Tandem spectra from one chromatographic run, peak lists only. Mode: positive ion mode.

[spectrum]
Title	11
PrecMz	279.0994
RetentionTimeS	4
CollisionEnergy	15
- [53.0344,0.03]
- [116.0732,0.04]
- [123.0122,0.07]
- [128.0783,0.07]
- [154.0878,0.04]
- [165.8829,0.05]
- [170.0449,0.13]
- [171.0481,0.07]
- [172.0505,0.03]
- [173.0675,0.33]
- [180.2228,0.04]
- [183.0485,0.07]
- [201.0589,1.00]
- [202.0593,0.07]
- [223.9395,0.10]
- [224.1833,0.04]
- [247.0170,0.05]
- [279.1005,0.47]

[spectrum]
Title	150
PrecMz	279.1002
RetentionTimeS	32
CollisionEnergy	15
- [89.0180,0.03]
- [117.9011,0.06]
- [123.0144,0.05]
- [129.0834,0.07]
- [129.0867,0.07]
- [153.0835,0.06]
- [170.0406,0.06]
- [171.0469,0.12]
- [172.0529,0.06]
- [173.0652,0.11]
- [184.0526,0.04]
- [201.0581,1.00]
- [201.2558,0.04]
- [202.0557,0.06]
- [203.0650,0.04]
- [243.9747,0.09]
- [251.9289,0.04]
- [279.0988,0.71]

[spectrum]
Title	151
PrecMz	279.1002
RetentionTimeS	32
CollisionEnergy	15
- [123.0132,0.03]
- [153.0834,0.02]
- [171.0477,0.07]
- [173.0663,0.05]
- [183.0473,0.02]
- [199.9871,0.02]
- [200.9962,0.02]
- [201.0571,1.00]
- [201.2425,0.05]
- [202.0640,0.06]
- [273.2204,0.06]
- [279.0989,0.34]

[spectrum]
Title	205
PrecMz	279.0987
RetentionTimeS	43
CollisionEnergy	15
- [69.0041,0.08]
- [133.0337,0.10]
- [171.0470,0.04]
- [173.0667,0.10]
- [183.0480,0.06]
- [183.0529,0.04]
- [200.9388,0.05]
- [201.0585,1.00]
- [202.0562,0.17]
- [202.0649,0.18]
- [273.8004,0.11]
- [279.0972,0.17]

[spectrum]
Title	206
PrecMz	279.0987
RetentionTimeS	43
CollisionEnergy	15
- [130.8527,0.20]
- [171.0483,0.06]
- [173.0674,0.06]
- [201.0554,1.00]
- [201.7940,0.05]
- [202.0591,0.05]
- [202.0674,0.21]
- [232.1821,0.05]
- [279.0980,0.47]

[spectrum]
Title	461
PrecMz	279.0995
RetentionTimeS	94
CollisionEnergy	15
- [67.8907,0.14]
- [77.0550,0.11]
- [120.0397,0.06]
- [129.0861,0.16]
- [141.0791,0.06]
- [170.0523,0.07]
- [172.0499,0.07]
- [173.0645,0.25]
- [178.8996,0.04]
- [194.9057,0.09]
- [200.0029,0.04]
- [201.0588,1.00]
- [202.0608,0.12]
- [241.8379,0.04]
- [279.0993,0.83]

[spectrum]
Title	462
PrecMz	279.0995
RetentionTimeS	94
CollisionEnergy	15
- [77.0556,0.16]
- [95.0179,0.28]
- [129.0875,0.10]
- [129.1430,0.08]
- [152.8181,0.14]
- [154.0900,0.13]
- [170.0392,0.12]
- [170.9753,0.07]
- [171.0446,0.16]
- [173.0662,0.30]
- [199.0376,0.35]
- [200.7798,0.07]
- [201.0586,0.78]
- [202.0678,0.19]
- [202.1380,0.07]
- [244.8946,0.10]
- [279.0974,1.00]

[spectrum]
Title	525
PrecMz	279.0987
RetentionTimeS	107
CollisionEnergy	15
- [95.0181,0.13]
- [153.0825,0.09]
- [170.0397,0.14]
- [171.0454,0.15]
- [183.0497,0.11]
- [184.0502,0.14]
- [201.0581,1.00]
- [202.0580,0.28]
- [202.0647,0.18]
- [219.0722,0.08]
- [221.8123,0.09]
- [237.0302,0.10]
- [240.2075,0.12]
- [262.0212,0.13]
- [276.1184,0.09]
- [279.0989,0.94]

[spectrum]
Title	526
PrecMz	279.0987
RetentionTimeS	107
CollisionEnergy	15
- [123.0157,0.07]
- [171.0482,0.07]
- [171.1739,0.06]
- [172.0500,0.13]
- [172.0585,0.07]
- [173.0657,0.28]
- [183.0496,0.18]
- [201.0573,1.00]
- [202.0631,0.39]
- [279.0988,0.19]

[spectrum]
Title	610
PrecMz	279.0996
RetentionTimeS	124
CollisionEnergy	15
- [51.0735,0.09]
- [77.0564,0.10]
- [124.8471,0.04]
- [134.9182,0.07]
- [147.0526,0.06]
- [163.0540,0.06]
- [170.0390,0.09]
- [171.0526,0.08]
- [173.0667,0.04]
- [183.0492,0.13]
- [201.0571,0.92]
- [202.0588,0.05]
- [233.1679,0.11]
- [279.0985,1.00]

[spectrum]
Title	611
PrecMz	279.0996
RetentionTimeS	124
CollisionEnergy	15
- [127.0668,0.06]
- [152.9430,0.08]
- [154.0905,0.06]
- [170.9332,0.07]
- [172.0546,0.11]
- [173.0633,0.08]
- [180.9719,0.06]
- [183.0426,0.04]
- [194.9403,0.13]
- [201.0589,1.00]
- [202.0591,0.21]
- [202.0647,0.09]
- [202.0873,0.10]
- [202.1845,0.04]
- [220.9033,0.08]
- [232.2418,0.12]
- [237.1801,0.18]
- [279.1015,0.71]

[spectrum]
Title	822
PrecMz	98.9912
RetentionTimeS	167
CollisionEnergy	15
- [56.5160,1.00]
- [72.2917,0.46]

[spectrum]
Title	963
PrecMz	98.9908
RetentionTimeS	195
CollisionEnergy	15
- [75.6377,0.59]
- [77.6879,1.00]

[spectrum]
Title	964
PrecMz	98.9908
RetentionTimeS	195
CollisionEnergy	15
- [70.3806,1.00]

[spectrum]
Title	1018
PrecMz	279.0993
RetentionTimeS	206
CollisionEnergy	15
- [51.9053,0.07]
- [69.0050,0.07]
- [129.0799,0.08]
- [129.0869,0.06]
- [171.0481,0.07]
- [174.9081,0.07]
- [183.0484,0.05]
- [200.8708,0.05]
- [201.0589,1.00]
- [201.0933,0.04]
- [202.0645,0.10]
- [279.0963,0.31]

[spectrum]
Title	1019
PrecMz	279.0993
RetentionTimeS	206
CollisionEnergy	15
- [123.0151,0.13]
- [154.0891,0.17]
- [157.9250,0.45]
- [168.0668,0.08]
- [171.0520,0.11]
- [171.8523,0.20]
- [173.0648,0.65]
- [196.9287,0.09]
- [200.7685,0.14]
- [201.0577,1.00]
- [202.0604,0.56]
- [279.0984,0.83]

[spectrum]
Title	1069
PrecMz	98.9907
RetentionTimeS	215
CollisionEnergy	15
- [77.5649,0.18]
- [77.8312,0.22]
- [94.0950,1.00]
- [96.9327,0.17]

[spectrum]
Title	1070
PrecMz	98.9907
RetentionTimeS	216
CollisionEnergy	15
- [70.0647,1.00]
- [82.9536,0.53]

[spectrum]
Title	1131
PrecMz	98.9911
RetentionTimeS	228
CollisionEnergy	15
- [53.8095,1.00]
- [74.0160,0.23]
- [77.8541,0.35]
- [81.7455,0.48]
- [89.2460,0.57]

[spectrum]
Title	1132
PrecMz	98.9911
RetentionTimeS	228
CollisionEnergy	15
- [54.9855,1.00]

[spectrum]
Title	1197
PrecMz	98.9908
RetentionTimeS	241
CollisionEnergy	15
- [57.1065,0.81]
- [64.0817,0.54]
- [94.8617,1.00]

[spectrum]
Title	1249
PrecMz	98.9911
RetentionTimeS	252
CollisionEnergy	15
- [60.9767,1.00]
- [67.6241,0.87]
- [70.6421,0.45]

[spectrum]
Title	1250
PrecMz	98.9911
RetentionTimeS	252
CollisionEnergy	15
- [71.7013,1.00]

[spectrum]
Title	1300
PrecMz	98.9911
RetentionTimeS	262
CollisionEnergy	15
- [87.5324,1.00]

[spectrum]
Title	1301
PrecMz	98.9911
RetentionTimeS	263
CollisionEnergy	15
- [69.9850,0.61]
- [89.8913,1.00]

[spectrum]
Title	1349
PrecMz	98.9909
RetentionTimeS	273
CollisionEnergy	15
- [65.5731,0.79]
- [81.2929,0.41]
- [88.8974,1.00]

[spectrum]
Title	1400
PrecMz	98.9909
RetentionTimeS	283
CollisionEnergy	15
- [55.1850,0.48]
- [55.9400,1.00]
- [80.5907,0.46]

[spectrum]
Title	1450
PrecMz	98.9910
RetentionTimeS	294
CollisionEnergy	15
- [63.6671,0.96]
- [70.5727,0.77]
- [75.4946,0.80]
- [84.5935,1.00]

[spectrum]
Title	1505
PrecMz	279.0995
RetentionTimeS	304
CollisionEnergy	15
- [59.9179,0.09]
- [67.0639,0.11]
- [77.0546,0.10]
- [136.9352,0.16]
- [147.9162,0.96]
- [152.9862,0.06]
- [154.0871,0.16]
- [154.0953,0.12]
- [155.9909,0.08]
- [162.9350,0.11]
- [173.0662,0.13]
- [186.0778,0.12]
- [201.0565,1.00]
- [202.0586,0.10]
- [219.0690,0.08]
- [242.0004,0.11]
- [270.0789,0.09]
- [279.0965,0.42]

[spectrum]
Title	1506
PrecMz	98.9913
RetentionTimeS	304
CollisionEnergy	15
- [72.9204,1.00]

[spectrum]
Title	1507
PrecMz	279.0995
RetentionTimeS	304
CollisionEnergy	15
- [77.0533,0.16]
- [128.0789,0.08]
- [141.0858,0.08]
- [152.0745,0.06]
- [158.9328,0.05]
- [173.0645,0.08]
- [173.0681,0.04]
- [199.0420,0.07]
- [201.0562,1.00]
- [201.0616,0.72]
- [202.0594,0.32]
- [219.2015,0.07]
- [257.0322,0.05]
- [262.1612,0.04]
- [268.8102,0.13]
- [279.1004,0.66]

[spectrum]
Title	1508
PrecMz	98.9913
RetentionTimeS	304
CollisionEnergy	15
- [67.4857,0.24]
- [67.8226,0.17]
- [75.1880,1.00]
- [75.2207,0.16]

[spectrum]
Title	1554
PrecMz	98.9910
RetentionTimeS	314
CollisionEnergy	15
- [57.0960,1.00]
- [69.6610,0.44]
- [78.1709,0.53]

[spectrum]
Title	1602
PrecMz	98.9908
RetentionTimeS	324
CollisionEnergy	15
- [87.3424,1.00]
- [90.0492,0.44]
- [90.4597,0.40]
- [92.8664,0.19]

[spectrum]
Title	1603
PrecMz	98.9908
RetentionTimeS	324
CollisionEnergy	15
- [91.2781,1.00]

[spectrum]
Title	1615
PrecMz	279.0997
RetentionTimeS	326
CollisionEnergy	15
- [56.9028,0.05]
- [91.0679,0.07]
- [129.0859,0.05]
- [134.1143,0.02]
- [173.0590,0.02]
- [185.2359,0.06]
- [190.1803,0.03]
- [196.9349,0.04]
- [201.0580,1.00]
- [202.0650,0.03]
- [279.0994,0.29]

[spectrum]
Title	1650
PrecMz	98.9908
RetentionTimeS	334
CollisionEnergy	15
- [51.8552,1.00]
- [58.9966,0.74]
- [77.5338,0.91]
- [78.7590,0.74]
- [90.9885,0.70]

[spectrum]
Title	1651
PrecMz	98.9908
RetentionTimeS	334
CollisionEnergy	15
- [55.6453,0.64]
- [81.9965,1.00]

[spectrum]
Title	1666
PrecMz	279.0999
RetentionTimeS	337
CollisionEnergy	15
- [77.0541,0.05]
- [129.0857,0.08]
- [146.9024,0.04]
- [169.9513,0.03]
- [173.0639,0.06]
- [174.8382,0.03]
- [201.0542,0.32]
- [201.0603,1.00]
- [202.0620,0.04]
- [203.0728,0.05]
- [207.1112,0.09]
- [221.0972,0.05]
- [221.1786,0.05]
- [238.1323,0.13]
- [247.9025,0.06]
- [256.2904,0.04]
- [257.3099,0.05]
- [279.1003,0.50]

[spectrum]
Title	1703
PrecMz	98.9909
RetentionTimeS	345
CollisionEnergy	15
- [52.5667,0.40]
- [66.3713,1.00]
- [75.5309,0.68]
- [79.8480,0.34]
- [83.2634,0.74]

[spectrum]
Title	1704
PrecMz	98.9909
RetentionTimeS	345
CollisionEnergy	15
- [72.1081,1.00]

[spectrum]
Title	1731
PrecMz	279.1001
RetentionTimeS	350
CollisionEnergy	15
- [128.0772,0.03]
- [129.0825,0.07]
- [145.0937,0.04]
- [153.0851,0.04]
- [154.0925,0.16]
- [162.1354,0.04]
- [171.0482,0.22]
- [173.0673,0.08]
- [174.0697,0.03]
- [183.0498,0.16]
- [184.0540,0.04]
- [201.0569,1.00]
- [202.0515,0.05]
- [202.0697,0.07]
- [279.1010,0.57]

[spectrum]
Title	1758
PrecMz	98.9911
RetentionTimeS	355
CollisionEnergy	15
- [59.4692,0.26]
- [61.2766,1.00]
- [74.4408,0.79]
- [81.7310,0.26]

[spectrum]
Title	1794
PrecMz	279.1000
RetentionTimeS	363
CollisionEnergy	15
- [78.0569,0.04]
- [84.0855,0.09]
- [107.0462,0.05]
- [157.0337,0.05]
- [170.0392,0.04]
- [171.0467,0.06]
- [172.0483,0.03]
- [173.0641,0.14]
- [174.0683,0.09]
- [175.8257,0.06]
- [179.8228,0.06]
- [183.0473,0.07]
- [198.9889,0.04]
- [201.0595,1.00]
- [202.0592,0.13]
- [246.7844,0.06]
- [265.1722,0.04]
- [279.0970,0.37]

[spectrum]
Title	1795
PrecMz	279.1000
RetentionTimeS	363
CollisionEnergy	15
- [98.9892,0.08]
- [128.0764,0.06]
- [145.0358,0.07]
- [151.0691,0.08]
- [153.0851,0.06]
- [157.0474,0.08]
- [165.0199,0.09]
- [171.0481,0.11]
- [173.0637,0.28]
- [183.0478,0.18]
- [199.0426,0.17]
- [201.0596,1.00]
- [202.0663,0.26]
- [213.0558,0.06]
- [242.0005,0.06]
- [249.1730,0.09]
- [272.9004,0.10]
- [279.0980,0.68]

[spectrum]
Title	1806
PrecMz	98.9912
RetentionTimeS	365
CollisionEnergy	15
- [54.2319,0.17]
- [81.6803,0.14]
- [81.7172,1.00]
- [81.9112,0.17]
- [82.0494,0.29]
- [91.4287,0.14]
- [96.7967,0.20]

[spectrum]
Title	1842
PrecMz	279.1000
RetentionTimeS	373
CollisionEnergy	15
- [77.0548,0.15]
- [95.0202,0.08]
- [121.9819,0.08]
- [123.0150,0.14]
- [133.0379,0.13]
- [134.1098,0.07]
- [141.0811,0.15]
- [146.1380,0.11]
- [171.0508,0.08]
- [172.0557,0.36]
- [183.0473,0.08]
- [184.0535,0.11]
- [201.0573,0.95]
- [201.0620,0.69]
- [201.1918,0.09]
- [202.0629,0.36]
- [261.7137,0.08]
- [279.1041,1.00]

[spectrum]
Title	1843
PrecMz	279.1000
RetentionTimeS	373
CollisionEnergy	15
- [133.0338,0.04]
- [137.9189,0.04]
- [171.0510,0.05]
- [173.0608,0.04]
- [173.0658,0.05]
- [183.2360,0.05]
- [201.0574,1.00]
- [202.0611,0.05]
- [211.1440,0.05]
- [219.1481,0.03]
- [253.8407,0.06]
- [279.0990,0.42]

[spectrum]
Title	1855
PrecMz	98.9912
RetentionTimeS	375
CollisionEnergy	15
- [51.9560,0.49]
- [65.1367,0.29]
- [80.8109,0.31]
- [81.0250,0.27]
- [81.8277,1.00]
- [85.8735,0.44]

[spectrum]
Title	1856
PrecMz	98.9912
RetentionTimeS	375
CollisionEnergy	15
- [57.4531,1.00]
- [72.3307,0.72]
- [74.6644,0.33]

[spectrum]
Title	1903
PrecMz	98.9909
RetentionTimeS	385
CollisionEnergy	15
- [50.0852,0.39]
- [58.0993,1.00]

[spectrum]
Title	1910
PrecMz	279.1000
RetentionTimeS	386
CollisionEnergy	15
- [87.9603,0.15]
- [95.0183,0.13]
- [123.8728,0.17]
- [129.0837,0.17]
- [154.0888,0.24]
- [160.0799,0.18]
- [173.0662,0.06]
- [183.0492,0.16]
- [184.0311,0.29]
- [192.9193,0.07]
- [201.0592,0.76]
- [202.0582,0.17]
- [202.0681,0.17]
- [204.9548,0.08]
- [219.0688,0.12]
- [263.1246,0.08]
- [279.0988,1.00]

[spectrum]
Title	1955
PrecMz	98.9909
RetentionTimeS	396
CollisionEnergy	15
- [54.0576,0.55]
- [55.6958,1.00]
- [59.3955,0.28]
- [65.8418,0.54]
- [66.6098,0.21]
- [88.5195,0.30]
- [89.7821,0.73]
- [93.2686,0.82]

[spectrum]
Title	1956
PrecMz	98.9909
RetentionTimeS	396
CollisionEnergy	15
- [88.3092,1.00]

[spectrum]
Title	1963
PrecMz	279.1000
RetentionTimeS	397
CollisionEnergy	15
- [67.0325,0.08]
- [105.0307,0.12]
- [127.8612,0.19]
- [128.0783,0.17]
- [155.0980,0.08]
- [171.0439,0.15]
- [171.0523,0.16]
- [173.0656,0.23]
- [174.1744,0.14]
- [179.8069,0.06]
- [189.2010,0.10]
- [192.1506,0.07]
- [194.7706,0.11]
- [194.8677,0.06]
- [201.0576,0.92]
- [202.0638,0.55]
- [245.8060,0.14]
- [279.1012,1.00]

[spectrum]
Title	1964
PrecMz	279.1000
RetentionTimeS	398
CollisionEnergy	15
- [173.0652,0.21]
- [174.0653,0.10]
- [178.9039,0.04]
- [199.0413,0.04]
- [201.0569,1.00]
- [202.0598,0.03]
- [218.8530,0.04]
- [222.9774,0.04]
- [235.1280,0.03]
- [236.8336,0.04]
- [244.0993,0.06]
- [279.0964,0.54]

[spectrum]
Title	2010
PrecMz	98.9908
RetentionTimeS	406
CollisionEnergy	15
- [62.9153,0.68]
- [65.8902,1.00]
- [70.1004,0.50]
- [85.0243,0.68]

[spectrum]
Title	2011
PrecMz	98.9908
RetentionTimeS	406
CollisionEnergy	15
- [57.7433,1.00]

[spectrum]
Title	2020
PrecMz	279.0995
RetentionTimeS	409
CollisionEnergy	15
- [50.9042,0.05]
- [107.0208,0.04]
- [117.8613,0.10]
- [123.0145,0.08]
- [123.8756,0.03]
- [153.0788,0.04]
- [157.0342,0.04]
- [171.0477,0.08]
- [173.0644,0.15]
- [183.0466,0.10]
- [201.0562,1.00]
- [203.0665,0.04]
- [229.8232,0.11]
- [231.2807,0.07]
- [239.0856,0.04]
- [272.1066,0.09]
- [274.7657,0.04]
- [279.0981,0.40]

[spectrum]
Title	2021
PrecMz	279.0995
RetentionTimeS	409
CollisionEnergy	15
- [133.0348,0.04]
- [142.0910,0.04]
- [145.0305,0.02]
- [152.0764,0.02]
- [154.0925,0.04]
- [171.0507,0.09]
- [173.0657,0.10]
- [174.0653,0.02]
- [183.0473,0.04]
- [201.0581,1.00]
- [202.0606,0.08]
- [218.8969,0.03]
- [240.1873,0.04]
- [245.9191,0.02]
- [279.1011,0.41]

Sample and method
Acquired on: Waters SYNAPT G2-S
